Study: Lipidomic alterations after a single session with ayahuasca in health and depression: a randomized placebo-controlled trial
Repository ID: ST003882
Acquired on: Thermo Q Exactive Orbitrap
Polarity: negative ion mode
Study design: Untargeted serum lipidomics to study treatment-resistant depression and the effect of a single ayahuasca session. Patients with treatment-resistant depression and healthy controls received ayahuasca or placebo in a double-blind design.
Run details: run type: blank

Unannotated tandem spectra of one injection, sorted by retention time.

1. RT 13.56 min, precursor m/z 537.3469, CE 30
mz:
59.0138,61.9883,174.9923,217.0028,220.9960,374.9922,477.3258
rel. int.:
25,14,7,100,2,45,4

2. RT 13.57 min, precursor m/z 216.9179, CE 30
mz:
59.0138,60.0172,132.9820,174.9923,175.9957
rel. int.:
100,2,2,52,3

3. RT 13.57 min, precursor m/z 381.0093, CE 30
mz:
59.0138,61.9883,174.9923,217.0029,218.0062,220.9958
rel. int.:
18,6,11,100,7,3

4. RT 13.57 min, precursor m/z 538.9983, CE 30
mz:
59.0138,61.9883,174.9925,217.0029,218.0064,374.9922,375.9952
rel. int.:
23,19,8,100,7,39,5

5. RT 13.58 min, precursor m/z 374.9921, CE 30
mz:
59.0138,174.9924,217.0028,218.0063,374.9923
rel. int.:
25,19,100,8,3

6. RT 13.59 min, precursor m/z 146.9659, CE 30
mz:
61.9883
rel. int.:
100

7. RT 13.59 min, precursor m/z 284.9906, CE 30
mz:
59.0138,157.0354,160.9767,174.9922,201.0255,202.0271,202.9875,203.0226,217.0031,283.2642
rel. int.:
97,6,6,24,100,49,61,41,25,96

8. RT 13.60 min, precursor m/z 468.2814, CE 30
mz:
59.0138,60.0171,61.9883,389.2513,406.2877,407.2854
rel. int.:
48,3,100,2,5,4

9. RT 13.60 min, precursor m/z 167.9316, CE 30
mz:
61.9883,76.9700,82.9541,84.9512,94.9806,125.0971,149.0094,150.0089,150.9887,153.0068
rel. int.:
83,80,100,12,39,52,75,9,33,10

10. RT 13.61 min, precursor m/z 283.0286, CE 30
mz:
59.0138,157.0354,159.0148,174.9923,201.0254,202.0270,202.9873,203.0225,217.0028,281.2487
rel. int.:
50,6,3,4,100,22,9,5,5,3

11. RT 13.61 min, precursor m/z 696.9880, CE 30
mz:
59.0138,61.9883,141.0167,174.9921,217.0029,218.0064,374.9922,375.9958,532.9810,533.9855
rel. int.:
9,25,3,4,100,7,57,6,14,3

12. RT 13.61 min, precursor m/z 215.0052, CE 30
mz:
59.0138,154.9475,174.9924
rel. int.:
100,3,54

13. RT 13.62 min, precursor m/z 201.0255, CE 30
mz:
59.0138,60.0172,157.0355,159.0147,174.9926,201.0254
rel. int.:
100,2,8,4,3,19

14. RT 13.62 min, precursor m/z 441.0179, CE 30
mz:
59.0138,61.9883,174.9924,201.0255,202.0271,202.9876,217.0029,218.0062,359.0147,360.0166
rel. int.:
19,13,8,19,4,7,100,6,16,5

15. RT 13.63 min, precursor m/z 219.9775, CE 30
mz:
59.0138,60.0172,61.0181,61.9883,174.9922,175.9959,176.9977,178.9853,218.0063
rel. int.:
100,16,7,18,8,17,5,25,15

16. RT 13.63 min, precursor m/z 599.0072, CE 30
mz:
59.0138,61.9883,174.9926,202.9871,217.0028,218.0065,359.0152,360.9765,374.9923,375.9961
rel. int.:
15,27,7,5,100,7,4,4,38,5

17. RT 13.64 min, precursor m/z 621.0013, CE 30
mz:
59.0137,61.9883,97.0659,141.0171,174.9919,217.0029,218.0061,220.9961,374.9921,375.9949
rel. int.:
15,36,2,3,6,100,9,3,65,8

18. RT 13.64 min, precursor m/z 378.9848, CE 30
mz:
59.0138,61.9883,174.9924,178.9853,217.0029,219.9782,220.9958,226.9868,227.9869,228.9834
rel. int.:
24,19,13,3,100,4,18,15,5,3

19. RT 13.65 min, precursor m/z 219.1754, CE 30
mz:
59.0138,60.0171,61.0180,61.9883,174.9924,175.9958,176.9973,178.9851,217.0029,219.1751
rel. int.:
100,10,3,5,36,11,2,5,21,7

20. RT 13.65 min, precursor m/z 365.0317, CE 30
mz:
59.0138,61.9883,174.9922,201.0254,202.0270,202.9873,203.0233,217.0030,220.9959,304.9635
rel. int.:
35,14,3,100,19,14,5,11,8,3

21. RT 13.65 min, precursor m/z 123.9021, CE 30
mz:
61.9883,79.9572,96.9601,123.9020
rel. int.:
9,2,100,36

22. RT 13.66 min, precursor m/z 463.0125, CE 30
mz:
59.0137,61.9883,97.0657,113.0609,174.9924,217.0029,218.0062,220.9960,299.0060
rel. int.:
18,23,2,2,7,100,7,4,7

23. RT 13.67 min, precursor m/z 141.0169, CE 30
mz:
59.0138,60.0172
rel. int.:
100,3

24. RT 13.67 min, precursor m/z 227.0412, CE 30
mz:
59.0138,60.0173,167.0199
rel. int.:
100,3,4

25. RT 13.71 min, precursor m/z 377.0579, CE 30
mz:
59.0138,61.9883,174.9924,217.0029,218.0063,219.0090,220.9958,226.9868,227.9873,317.0371
rel. int.:
30,4,20,100,18,4,4,20,4,6

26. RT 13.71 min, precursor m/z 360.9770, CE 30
mz:
59.0138,61.9883,174.9924,201.0255,202.0274,202.9874,203.0225,217.0029,218.0061,219.0058
rel. int.:
44,4,22,19,8,24,6,100,11,2

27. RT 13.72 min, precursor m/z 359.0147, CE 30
mz:
59.0138,174.9925,201.0254,202.0268,202.9874,217.0029,218.0063
rel. int.:
33,17,26,5,6,100,6

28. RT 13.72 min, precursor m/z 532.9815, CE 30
mz:
59.0137,61.9883,174.9924,217.0029,218.0064,374.9922,375.9967
rel. int.:
15,10,9,100,7,32,4

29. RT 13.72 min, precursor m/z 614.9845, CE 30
mz:
59.0137,61.9883,174.9922,217.0030,218.0066,374.9922,375.9965,532.9826
rel. int.:
11,7,6,100,7,46,6,6

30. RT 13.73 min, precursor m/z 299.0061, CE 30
mz:
59.0138,174.9924,217.0029,218.0063
rel. int.:
52,23,100,7
